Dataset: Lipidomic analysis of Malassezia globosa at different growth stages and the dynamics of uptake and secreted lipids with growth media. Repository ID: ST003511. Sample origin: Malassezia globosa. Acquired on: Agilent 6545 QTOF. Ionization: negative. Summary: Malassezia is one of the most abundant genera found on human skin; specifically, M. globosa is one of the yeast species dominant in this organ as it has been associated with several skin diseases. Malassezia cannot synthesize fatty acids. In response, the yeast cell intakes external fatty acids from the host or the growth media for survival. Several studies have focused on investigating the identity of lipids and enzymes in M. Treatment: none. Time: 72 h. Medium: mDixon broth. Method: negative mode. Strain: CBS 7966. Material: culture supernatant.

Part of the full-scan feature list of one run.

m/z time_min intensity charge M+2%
174.024 7.42 1.3e3 - -
174.007 7.43 2.3e3 - -
219.028 7.44 1.7e3 - -
112.007 7.44 1.2e3 - -
515.322 7.45 2.0e3 - -
201.022 7.45 2.0e3 - -
233.009 7.46 1.7e3 - -
248.024 7.46 1.2e3 - -
700.518 7.46 1.4e3 1 -
531.317 7.46 1.1e3 - -
982.990 7.47 2.4e3 1 -
175.021 7.47 1.7e3 - -
168.836 7.47 1.4e3 - -
170.833 7.47 2.0e3 - -
125.899 7.48 1.4e3 - -
232.012 7.49 1.7e3 - -
104.997 7.49 1.2e3 - -
246.027 7.49 1.1e3 - -
235.023 7.49 1.1e3 - -
469.262 7.51 1.5e3 - -
104.021 7.51 1.3e3 - -
468.265 7.51 9.4e2 - -
133.011 7.52 2.1e3 - -
457.262 7.52 1.5e3 - -
262.040 7.52 1.2e3 - -
327.292 7.52 1.1e3 - -
456.266 7.52 1.0e3 - -
132.923 7.52 1.4e3 - -
109.040 7.53 1.3e3 - -
416.327 7.53 1.3e3 - -
299.028 7.53 1.2e3 - -
327.256 7.53 1.1e3 - -
418.327 7.53 1.0e3 - -
489.279 7.53 9.7e2 - -
745.613 7.54 2.0e3 1 -
437.310 7.54 1.7e3 - -
457.300 7.54 1.6e3 1 -
409.279 7.54 9.7e2 - -
410.329 7.54 9.7e2 - -
415.323 7.54 9.5e2 - -
349.238 7.54 9.4e2 - -
282.271 7.54 1.9e3 - -
423.296 7.54 1.5e3 - -
564.511 7.54 1.5e3 - -
265.149 7.54 1.3e3 - -
451.294 7.54 1.1e3 - -
349.235 7.54 1.1e3 - -
413.255 7.54 1.0e3 - -
282.284 7.54 9.8e2 - -
440.270 7.55 2.4e3 - -
563.507 7.55 2.1e3 - -
485.275 7.55 1.8e3 - -
473.285 7.55 1.0e3 - -
337.206 7.55 9.4e2 - -
451.327 7.55 2.4e3 - -
326.188 7.56 1.0e3 - -
484.277 7.57 1.8e3 - -
132.015 7.57 1.9e3 - -
700.518 7.59 9.6e2 1 -
955.971 7.62 1.8e3 - -
182.988 7.63 2.5e3 - -
217.035 7.64 1.0e3 - -
230.014 7.64 9.6e2 - -
247.062 7.65 1.2e3 - -
148.008 7.65 1.0e3 - -
186.007 7.65 1.9e3 - -
174.024 7.66 1.2e3 - -
174.828 7.68 1.0e3 - -
206.014 7.69 1.2e3 - -
559.331 7.70 9.8e2 - -
207.009 7.70 1.1e3 - -
247.024 7.72 1.4e3 - -
115.920 7.73 1.7e3 - -
105.017 7.75 1.7e3 - -
218.032 7.76 1.3e3 - -
177.001 7.78 1.1e3 - -
457.300 7.81 1.3e3 - -
247.025 7.82 1.6e3 - -
125.900 7.82 1.6e3 - -
248.025 7.83 2.0e3 - -
136.863 7.83 1.4e3 - -
231.013 7.84 1.3e3 - -
170.833 7.85 2.3e3 - -
747.619 7.85 1.3e3 - -
190.019 7.85 1.7e3 - -
231.012 7.88 1.3e3 - -
275.017 7.88 1.0e3 - -
128.998 7.90 1.3e3 - -
191.015 7.91 1.5e3 - -
116.026 7.91 1.3e3 - -
735.584 7.91 1.0e3 - -
104.001 7.91 9.3e2 - -
103.002 7.91 2.1e3 - -
605.408 7.93 1.5e3 1 -
217.035 7.93 1.1e3 - -
559.332 7.93 1.0e3 - -
159.023 7.94 9.3e2 - -
725.644 7.97 1.8e3 1 -
207.010 7.97 1.1e3 - -
274.021 7.97 9.7e2 - -
218.032 7.98 1.6e3 - -
203.034 7.98 9.6e2 - -
269.249 7.98 9.4e2 - -
174.024 8.00 1.8e3 - -
103.001 8.00 1.6e3 - -
230.014 8.01 1.0e3 - -
107.025 8.02 1.1e3 - -
104.021 8.02 1.1e3 - -
765.568 8.03 1.3e3 1 -
175.021 8.03 1.5e3 - -
383.317 8.06 1.0e3 - -
221.025 8.06 1.0e3 - -
709.152 8.07 1.1e3 - -
161.005 8.10 1.1e3 - -
219.010 8.12 9.8e2 - -
147.009 8.15 2.2e3 - -
234.027 8.16 1.0e3 - -
112.007 8.16 1.2e3 - -
177.016 8.17 1.3e3 - -
262.038 8.17 1.2e3 - -
128.998 8.17 1.2e3 - -
231.013 8.17 1.5e3 - -
246.027 8.18 1.4e3 - -
220.028 8.21 1.1e3 - -
245.029 8.21 9.5e2 - -
159.021 8.26 1.1e3 - -
559.331 8.26 1.2e3 - -
156.014 8.26 1.1e3 - -
489.319 8.27 9.9e2 - -
247.062 8.28 9.3e2 - -
531.318 8.28 1.1e3 - -
104.021 8.28 9.5e2 - -
770.521 8.29 1.4e3 1 -
219.028 8.29 1.5e3 - -
104.001 8.30 1.1e3 - -
686.539 8.31 1.3e3 1 -
218.930 8.33 1.4e3 - -
487.333 8.38 1.0e3 - -
160.008 8.40 1.1e3 - -
231.012 8.41 1.1e3 - -
187.004 8.42 2.2e3 - -
146.012 8.43 1.7e3 - -
128.999 8.43 1.1e3 - -
201.023 8.44 2.0e3 - -
143.901 8.45 1.5e3 - -
219.010 8.45 9.6e2 - -
796.537 8.46 1.3e3 1 -
159.022 8.46 1.0e3 - -
149.004 8.47 1.3e3 - -
245.029 8.47 1.0e3 - -
247.025 8.48 1.5e3 - -
186.007 8.49 2.4e3 - -
174.024 8.49 1.9e3 - -
281.250 8.49 1.1e3 - -
203.035 8.50 9.3e2 - -
235.024 8.52 1.4e3 - -
104.997 8.53 1.7e3 - -
232.013 8.53 1.9e3 - -
233.029 8.55 9.6e2 - -
172.830 8.56 1.6e3 - -
234.026 8.56 1.0e3 - -
202.998 8.57 1.1e3 - -
684.523 8.57 1.0e3 1 -
170.833 8.58 1.6e3 - -
123.902 8.59 1.9e3 - -
231.014 8.59 1.1e3 - -
176.020 8.59 1.1e3 - -
221.024 8.62 9.4e2 - -
129.021 8.63 2.0e3 - -
109.041 8.65 1.4e3 - -
415.271 8.65 1.1e3 - -
160.010 8.65 9.5e2 - -
658.508 8.66 2.2e3 1 16
471.278 8.66 1.9e3 - -
487.289 8.67 1.8e3 1 -
459.278 8.67 1.8e3 - -
417.324 8.67 1.9e3 1 -
479.358 8.67 1.7e3 1 -
459.328 8.67 1.6e3 - -
460.330 8.67 9.9e2 - -
265.149 8.67 9.7e2 - -
223.028 8.68 1.4e3 - -
445.280 8.68 1.2e3 - -
486.292 8.68 2.1e3 - -
239.060 8.68 1.4e3 - -
313.079 8.68 1.4e3 - -
451.294 8.68 1.2e3 - -
461.332 8.68 9.3e2 - -
442.286 8.69 1.9e3 - -
485.295 8.69 1.2e3 - -
105.017 8.69 1.5e3 - -
458.281 8.69 1.1e3 - -
470.281 8.71 1.5e3 - -
104.001 8.71 1.2e3 - -
489.315 8.71 1.1e3 - -
148.008 8.72 9.4e2 - -
156.014 8.73 1.1e3 - -
207.010 8.74 9.3e2 - -
146.012 8.74 1.3e3 - -
193.011 8.75 1.1e3 - -
246.026 8.77 1.7e3 - -
461.314 8.77 9.6e2 - -
218.032 8.78 1.5e3 - -
233.009 8.78 2.1e3 - -
232.013 8.79 1.6e3 - -
711.542 8.80 1.6e3 - -
734.537 8.80 1.5e3 1 -
531.318 8.80 1.3e3 - -
263.036 8.80 1.0e3 - -
218.014 8.80 9.3e2 - -
107.025 8.81 1.1e3 - -
516.325 8.82 1.3e3 - -
558.332 8.82 1.0e3 - -
201.023 8.82 2.4e3 - -
187.004 8.82 2.0e3 - -
645.512 8.83 2.2e3 1 -
685.526 8.83 1.9e3 1 -
158.036 8.83 9.5e2 - -
489.321 8.84 1.2e3 - -
247.061 8.84 1.1e3 - -
457.298 8.84 1.1e3 - -
139.007 8.85 1.8e3 - -
309.281 8.85 1.6e3 - -
121.040 8.85 1.2e3 - -
132.923 8.85 1.7e3 - -
465.342 8.85 9.3e2 - -
416.325 8.86 1.3e3 - -
339.328 8.86 9.6e2 - -
239.061 8.87 1.8e3 - -
337.207 8.87 1.2e3 - -
339.201 8.87 2.2e3 - -
293.178 8.87 2.1e3 - -
313.079 8.87 2.0e3 - -
415.324 8.87 1.0e3 - -
265.148 8.87 1.0e3 - -
460.333 8.87 9.4e2 - -
461.330 8.88 1.1e3 - -
281.250 8.88 9.8e2 - -
223.029 8.88 1.9e3 - -
311.169 8.88 1.9e3 - -
115.920 8.89 2.3e3 - -
168.836 8.92 1.3e3 - -
129.000 8.94 9.3e2 - -
231.012 8.94 1.1e3 - -
134.894 8.99 1.0e3 - -
671.528 9.00 1.7e3 1 32
128.998 9.00 9.5e2 - -
119.025 9.00 1.0e3 - -
160.010 9.01 1.2e3 - -
159.022 9.02 1.0e3 - -
161.004 9.05 1.2e3 - -
246.027 9.07 2.0e3 - -
176.020 9.07 9.3e2 - -
217.035 9.08 1.0e3 - -
139.007 9.09 1.1e3 - -
136.863 9.10 1.4e3 - -
207.010 9.10 1.3e3 - -
220.028 9.10 1.2e3 - -
489.316 9.10 1.0e3 - -
429.287 9.10 1.9e3 - -
255.234 9.11 1.4e3 - -
148.008 9.11 1.2e3 - -
159.021 9.12 9.6e2 - -
311.296 9.13 1.1e3 - -
172.830 9.14 1.6e3 - -
156.014 9.14 1.6e3 - -
174.828 9.14 1.0e3 - -
177.016 9.14 9.7e2 - -
115.020 9.15 9.8e2 - -
102.005 9.16 9.5e2 - -
220.026 9.18 9.4e2 - -
489.319 9.19 1.1e3 - -
161.024 9.19 9.3e2 - -
915.602 9.19 1.2e3 - -
230.014 9.19 1.1e3 - -
231.011 9.20 9.6e2 - -
684.522 9.20 1.4e3 1 -
112.007 9.21 1.2e3 - -
737.184 9.22 1.1e3 - -
247.025 9.23 2.0e3 - -
489.312 9.23 9.9e2 - -
160.010 9.23 9.5e2 - -
783.171 9.26 2.0e3 1 52
672.523 9.26 1.1e3 - -
235.023 9.27 1.2e3 - -
177.001 9.28 1.3e3 - -
782.175 9.30 1.0e3 - -
143.901 9.31 1.6e3 - -
670.515 9.34 1.4e3 1 -
189.022 9.34 9.5e2 - -
159.023 9.35 9.3e2 - -
669.512 9.35 2.0e3 - -
206.014 9.36 1.1e3 - -
231.013 9.38 9.9e2 - -
698.539 9.42 1.1e3 - -
177.017 9.43 1.1e3 - -
263.036 9.43 9.7e2 - -
129.003 9.43 1.1e3 - -
149.004 9.44 1.2e3 - -
234.026 9.45 1.2e3 - -
221.025 9.46 1.0e3 - -
471.382 9.47 9.5e2 - -
139.007 9.48 1.1e3 - -
230.014 9.48 1.0e3 - -
249.021 9.51 2.3e3 - -
170.833 9.52 1.9e3 - -
128.002 9.53 1.1e3 - -
489.316 9.54 1.2e3 - -
233.029 9.54 1.1e3 - -
160.009 9.55 1.0e3 - -
119.026 9.55 9.9e2 - -
247.025 9.57 1.8e3 - -
129.021 9.58 1.7e3 - -
217.035 9.58 1.1e3 - -
109.041 9.58 9.4e2 - -
754.525 9.59 1.1e3 - -
245.028 9.60 1.0e3 - -
146.012 9.60 1.9e3 - -
219.010 9.60 1.1e3 - -
112.007 9.61 1.7e3 - -
116.025 9.62 1.3e3 - -
284.269 9.63 1.4e3 - -
219.028 9.63 1.3e3 - -
255.233 9.65 1.1e3 - -
165.041 9.65 1.1e3 - -
191.016 9.66 1.9e3 - -
134.894 9.66 1.1e3 - -
125.900 9.67 1.3e3 - -
746.619 9.69 9.5e2 - -
239.060 9.69 1.0e3 - -
339.329 9.69 1.0e3 - -
339.201 9.70 1.7e3 - -
489.315 9.71 1.0e3 - -
262.038 9.71 1.0e3 - -
128.998 9.74 1.1e3 - -
107.025 9.75 9.3e2 - -
174.024 9.76 1.6e3 - -
112.007 9.76 1.2e3 - -
132.013 9.77 2.1e3 - -
513.329 9.79 1.0e3 - -
220.012 9.80 1.1e3 - -
201.056 9.81 1.1e3 - -
104.001 9.81 9.3e2 - -
955.971 9.82 1.9e3 - -
177.016 9.82 1.2e3 - -
217.035 9.82 9.8e2 - -
160.008 9.84 9.9e2 - -
104.997 9.85 1.5e3 - -
207.010 9.85 1.0e3 - -
218.014 9.86 9.7e2 - -
189.021 9.86 9.5e2 - -
221.024 9.87 1.0e3 - -
219.050 9.87 9.9e2 - -
139.007 9.90 1.4e3 - -
175.873 9.90 1.0e3 - -
489.321 9.90 1.2e3 - -
731.550 9.90 1.1e3 1 -
485.317 9.90 1.0e3 - -
749.535 9.91 2.2e3 1 -
115.921 9.91 1.8e3 - -
1396.065 9.91 9.4e2 1 -
722.516 9.91 9.3e2 1 48
772.537 9.91 2.0e3 1 -
246.064 9.91 1.1e3 - -
335.013 9.91 1.1e3 - -
730.546 9.92 2.4e3 - -
109.041 9.92 1.1e3 - -
771.539 9.92 1.0e3 - -
513.329 9.92 1.0e3 - -
799.552 9.92 1.0e3 - -
822.513 9.92 1.2e3 1 -
800.548 9.93 1.5e3 1 -
774.553 9.93 1.1e3 - -
218.929 9.94 1.1e3 - -
235.023 9.98 9.8e2 - -
168.836 10.03 1.4e3 - -
293.179 10.04 1.3e3 - -
143.901 10.04 1.6e3 - -
104.001 10.04 1.2e3 - -
219.011 10.05 1.2e3 - -
800.566 10.06 1.0e3 - -
826.560 10.06 9.8e2 1 -
756.561 10.07 1.3e3 1 -
1426.116 10.07 9.5e2 - -
780.542 10.07 2.1e3 1 18
798.552 10.07 1.2e3 1 -
516.324 10.08 1.9e3 1 -
489.316 10.08 1.4e3 - -
532.321 10.08 1.0e3 - -
775.550 10.09 1.5e3 1 -
461.311 10.10 1.6e3 - -
105.017 10.10 1.6e3 - -
161.011 10.11 9.8e2 - -
129.021 10.14 1.7e3 - -
109.041 10.16 1.1e3 - -
186.007 10.18 2.2e3 - -
383.355 10.18 1.3e3 - -
149.004 10.20 1.5e3 - -
175.021 10.22 2.1e3 - -
156.014 10.22 1.3e3 - -
